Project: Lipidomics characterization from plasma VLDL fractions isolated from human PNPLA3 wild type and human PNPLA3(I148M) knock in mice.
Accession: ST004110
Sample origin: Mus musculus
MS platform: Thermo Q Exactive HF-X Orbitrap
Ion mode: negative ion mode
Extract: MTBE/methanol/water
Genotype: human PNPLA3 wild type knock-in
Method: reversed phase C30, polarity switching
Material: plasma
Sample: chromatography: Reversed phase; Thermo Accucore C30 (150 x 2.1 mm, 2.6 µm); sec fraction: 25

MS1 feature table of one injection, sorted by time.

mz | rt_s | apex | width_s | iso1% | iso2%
482.958 | 1021 | 9.7e4 | 21 | - | -
534.932 | 1021 | 8.8e4 | 12 | - | -
455.412 | 1021 | 6.7e4 | 26 | - | -
652.829 | 1022 | 9.5e4 | 55 | - | -
386.130 | 1022 | 9.4e4 | 30 | - | -
331.113 | 1022 | 9.1e4 | 18 | - | -
396.891 | 1022 | 8.2e4 | 27 | - | -
858.730 | 1022 | 7.4e4 | 7 | - | -
249.010 | 1023 | 1.5e5 | 9 | - | -
701.585 | 1023 | 9.7e4 | 23 | - | -
314.109 | 1023 | 7.7e4 | 10 | - | -
616.871 | 1023 | 7.7e4 | 26 | - | -
1061.639 | 1023 | 7.6e4 | 6 | - | -
640.811 | 1023 | 7.4e4 | 18 | - | -
230.098 | 1023 | 7.4e4 | 18 | - | -
847.648 | 1023 | 7.1e4 | 8 | - | -
313.047 | 1023 | 6.4e4 | 14 | - | -
770.962 | 1024 | 1.2e5 | 44 | - | -
344.091 | 1024 | 8.9e4 | 21 | - | -
772.959 | 1024 | 8.4e4 | 11 | - | -
241.095 | 1024 | 6.8e4 | 14 | - | -
500.906 | 1025 | 7.3e4 | 12 | - | -
301.524 | 1025 | 6.1e4 | 5 | - | -
940.687 | 1025 | 5.9e4 | 8 | - | -
248.828 | 1025 | 1.1e5 | 32 | - | -
288.936 | 1025 | 8.5e4 | 7 | - | -
690.605 | 1027 | 8.1e4 | 4 | - | -
262.990 | 1027 | 7.6e4 | 26 | - | -
840.947 | 1027 | 7.5e4 | 15 | - | -
834.626 | 1028 | 9.5e4 | 15 | - | -
761.640 | 1028 | 8.9e4 | 5 | - | -
266.910 | 1028 | 7.0e4 | 17 | - | -
224.865 | 1029 | 1.4e5 | 11 | - | -
455.152 | 1029 | 1.1e5 | 39 | - | -
703.591 | 1029 | 1.0e5 | 6 | - | -
278.111 | 1029 | 8.6e4 | 23 | - | -
602.854 | 1029 | 6.4e4 | 15 | - | -
249.117 | 1030 | 1.1e5 | 34 | - | -
709.648 | 1031 | 7.3e4 | 11 | - | -
212.988 | 1031 | 6.6e4 | 8 | - | -
244.107 | 1032 | 7.4e4 | 17 | - | -
640.810 | 1032 | 7.2e4 | 6 | - | -
248.895 | 1033 | 2.3e5 | 7 | - | -
550.880 | 1033 | 9.8e4 | 51 | - | -
425.400 | 1033 | 9.4e4 | 20 | - | -
582.909 | 1033 | 9.0e4 | 21 | - | -
534.932 | 1033 | 6.5e4 | 14 | - | -
414.125 | 1033 | 8.5e4 | 72 | - | -
358.899 | 1033 | 7.7e4 | 12 | - | -
458.895 | 1033 | 7.4e4 | 6 | - | -
539.506 | 1034 | 7.8e4 | 17 | - | -
573.891 | 1034 | 6.3e4 | 7 | - | -
344.091 | 1035 | 8.9e4 | 12 | - | -
582.882 | 1035 | 7.3e4 | 12 | - | -
248.939 | 1036 | 2.8e5 | 7 | - | -
285.909 | 1036 | 9.8e4 | 71 | - | -
562.875 | 1036 | 6.2e4 | 5 | - | -
560.876 | 1037 | 1.6e5 | 6 | - | -
771.638 | 1037 | 1.2e5 | 7 | - | -
258.917 | 1037 | 8.9e4 | 4 | - | -
230.041 | 1037 | 8.5e4 | 118 | - | -
439.889 | 1037 | 7.2e4 | 9 | - | -
259.936 | 1037 | 6.7e4 | 12 | - | -
468.451 | 1038 | 9.7e4 | 72 | - | -
428.101 | 1038 | 7.1e4 | 33 | - | -
467.447 | 1039 | 1.9e5 | 89 | - | -
427.971 | 1039 | 1.1e5 | 38 | - | -
372.127 | 1039 | 9.6e4 | 24 | - | -
399.960 | 1039 | 7.9e4 | 23 | - | -
690.956 | 1039 | 7.7e4 | 14 | - | -
496.483 | 1039 | 6.1e4 | 8 | - | -
756.593 | 1040 | 2.7e5 | 7 | 51 | -
472.936 | 1040 | 8.3e4 | 10 | - | -
245.989 | 1041 | 7.9e4 | 35 | - | -
317.965 | 1041 | 7.5e4 | 21 | - | -
602.854 | 1041 | 7.0e4 | 11 | - | -
758.943 | 1041 | 6.8e4 | 12 | - | -
500.907 | 1041 | 6.5e4 | 11 | - | -
482.958 | 1043 | 1.0e5 | 41 | - | -
399.150 | 1043 | 6.6e4 | 10 | - | -
249.010 | 1045 | 1.7e5 | 12 | - | -
224.862 | 1045 | 1.3e5 | 37 | - | -
482.466 | 1045 | 1.1e5 | 48 | - | -
590.897 | 1045 | 7.3e4 | 19 | - | -
498.785 | 1046 | 8.2e4 | 4 | - | -
231.049 | 1046 | 7.7e4 | 53 | - | -
860.687 | 1046 | 7.1e4 | 4 | - | -
304.914 | 1046 | 7.1e4 | 7 | - | -
772.959 | 1047 | 7.5e4 | 11 | - | -
232.932 | 1047 | 7.0e4 | 20 | - | -
203.060 | 1047 | 6.4e4 | 6 | - | -
241.095 | 1047 | 6.1e4 | 19 | - | -
481.463 | 1048 | 2.3e5 | 84 | - | -
346.998 | 1048 | 1.0e5 | 26 | - | -
248.938 | 1048 | 1.8e5 | 13 | - | -
285.909 | 1048 | 8.5e4 | 19 | - | -
294.179 | 1049 | 6.3e4 | 18 | - | -
301.528 | 1049 | 5.9e4 | 9 | - | -
550.880 | 1050 | 1.1e5 | 6 | - | -
637.590 | 1050 | 8.3e4 | 5 | - | -
310.931 | 1051 | 2.7e5 | 368 | - | -
467.948 | 1051 | 7.4e4 | 29 | - | -
446.906 | 1052 | 1.6e5 | 20 | - | -
793.630 | 1052 | 9.8e4 | 13 | - | -
306.919 | 1052 | 9.5e4 | 13 | - | -
705.578 | 1052 | 6.5e4 | 5 | - | -
346.872 | 1053 | 3.0e5 | 4 | - | -
640.810 | 1053 | 7.0e4 | 15 | - | -
356.901 | 1054 | 1.0e5 | 7 | - | -
230.098 | 1054 | 7.9e4 | 27 | - | -
736.586 | 1054 | 7.4e4 | 32 | - | -
731.622 | 1055 | 1.0e5 | 48 | - | -
278.111 | 1055 | 1.0e5 | 48 | - | -
313.047 | 1055 | 9.1e4 | 20 | - | -
496.482 | 1055 | 7.4e4 | 20 | - | -
457.166 | 1055 | 6.7e4 | 7 | - | -
427.157 | 1055 | 6.5e4 | 7 | - | -
371.902 | 1056 | 1.1e5 | 35 | - | -
248.729 | 1056 | 9.4e4 | 20 | - | -
514.921 | 1057 | 6.8e4 | 9 | - | -
202.918 | 1058 | 1.2e5 | 24 | - | -
385.939 | 1059 | 8.8e4 | 9 | - | -
228.905 | 1059 | 6.0e4 | 9 | - | -
582.882 | 1060 | 6.8e4 | 4 | - | -
510.498 | 1060 | 6.0e4 | 9 | - | -
983.840 | 1062 | 1.0e5 | 5 | 86 | -
640.810 | 1062 | 8.0e4 | 30 | - | -
743.595 | 1062 | 7.6e4 | 9 | - | -
735.582 | 1063 | 1.2e5 | 63 | - | -
262.989 | 1063 | 8.7e4 | 11 | - | -
306.920 | 1063 | 1.2e5 | 12 | - | -
484.955 | 1064 | 7.4e4 | 15 | - | -
560.877 | 1066 | 1.0e5 | 6 | - | -
624.860 | 1066 | 9.8e4 | 12 | - | -
258.916 | 1066 | 9.2e4 | 7 | - | -
249.008 | 1067 | 2.4e5 | 6 | - | -
913.664 | 1069 | 9.5e4 | 8 | - | -
550.945 | 1069 | 6.7e4 | 22 | - | -
248.949 | 1070 | 2.5e5 | 15 | - | -
224.865 | 1070 | 1.5e5 | 26 | - | -
285.909 | 1070 | 9.0e4 | 8 | - | -
238.008 | 1070 | 7.2e4 | 8 | - | -
808.624 | 1070 | 6.6e4 | 6 | - | -
301.525 | 1070 | 6.4e4 | 8 | - | -
225.897 | 1070 | 6.2e4 | 11 | - | -
709.647 | 1071 | 1.1e5 | 24 | - | -
372.127 | 1071 | 8.3e4 | 25 | - | -
472.936 | 1071 | 7.0e4 | 5 | - | -
511.474 | 1071 | 1.2e5 | 90 | - | -
758.943 | 1071 | 9.2e4 | 5 | - | -
313.047 | 1071 | 6.5e4 | 6 | - | -
249.116 | 1072 | 1.0e5 | 14 | - | -
228.905 | 1072 | 6.3e4 | 9 | - | -
249.120 | 1073 | 8.1e4 | 15 | - | -
259.936 | 1073 | 7.6e4 | 16 | - | -
226.966 | 1074 | 2.8e5 | 302 | - | -
498.785 | 1074 | 1.6e5 | 7 | - | -
356.901 | 1074 | 1.3e5 | 13 | - | -
842.673 | 1075 | 1.4e5 | 5 | 48 | -
467.948 | 1075 | 9.0e4 | 12 | - | -
232.932 | 1076 | 9.7e4 | 8 | - | -
1029.870 | 1076 | 9.0e4 | 6 | - | -
385.135 | 1076 | 7.7e4 | 6 | - | -
528.470 | 1077 | 7.9e4 | 17 | - | -
248.729 | 1078 | 1.2e5 | 8 | - | -
248.830 | 1078 | 1.1e5 | 30 | - | -
396.891 | 1078 | 1.0e5 | 9 | - | -
536.864 | 1078 | 7.5e4 | 11 | - | -
457.167 | 1078 | 7.3e4 | 14 | - | -
266.910 | 1079 | 1.1e5 | 20 | - | -
991.903 | 1079 | 1.1e5 | 4 | - | -
413.090 | 1079 | 9.5e4 | 6 | - | -
468.450 | 1079 | 7.5e4 | 8 | - | -
582.882 | 1079 | 6.8e4 | 11 | - | -
224.863 | 1079 | 1.5e5 | 14 | - | -
1079.857 | 1079 | 1.0e5 | 3 | - | -
230.098 | 1079 | 1.0e5 | 71 | - | -
285.967 | 1079 | 7.3e4 | 14 | - | -
248.997 | 1080 | 3.0e5 | 171 | - | -
760.609 | 1081 | 3.0e5 | 6 | 65 | -
576.882 | 1081 | 7.1e4 | 6 | - | -
219.098 | 1083 | 9.9e4 | 88 | - | -
262.990 | 1083 | 9.1e4 | 18 | - | -
428.102 | 1083 | 7.0e4 | 11 | - | -
496.483 | 1083 | 6.7e4 | 11 | - | -
208.073 | 1084 | 7.9e4 | 15 | - | -
228.964 | 1084 | 6.3e4 | 23 | - | -
203.060 | 1084 | 6.3e4 | 14 | - | -
285.909 | 1085 | 9.2e4 | 23 | - | -
346.997 | 1085 | 8.1e4 | 11 | - | -
920.951 | 1085 | 7.9e4 | 28 | - | -
758.607 | 1086 | 9.1e4 | 10 | - | -
248.949 | 1087 | 2.4e5 | 24 | - | -
482.467 | 1087 | 1.0e5 | 8 | - | -
273.121 | 1087 | 8.6e4 | 51 | - | -
425.400 | 1087 | 8.0e4 | 21 | - | -
560.876 | 1088 | 1.3e5 | 4 | - | -
352.854 | 1088 | 1.1e5 | 8 | - | -
356.901 | 1088 | 1.1e5 | 9 | - | -
568.893 | 1088 | 9.3e4 | 70 | - | -
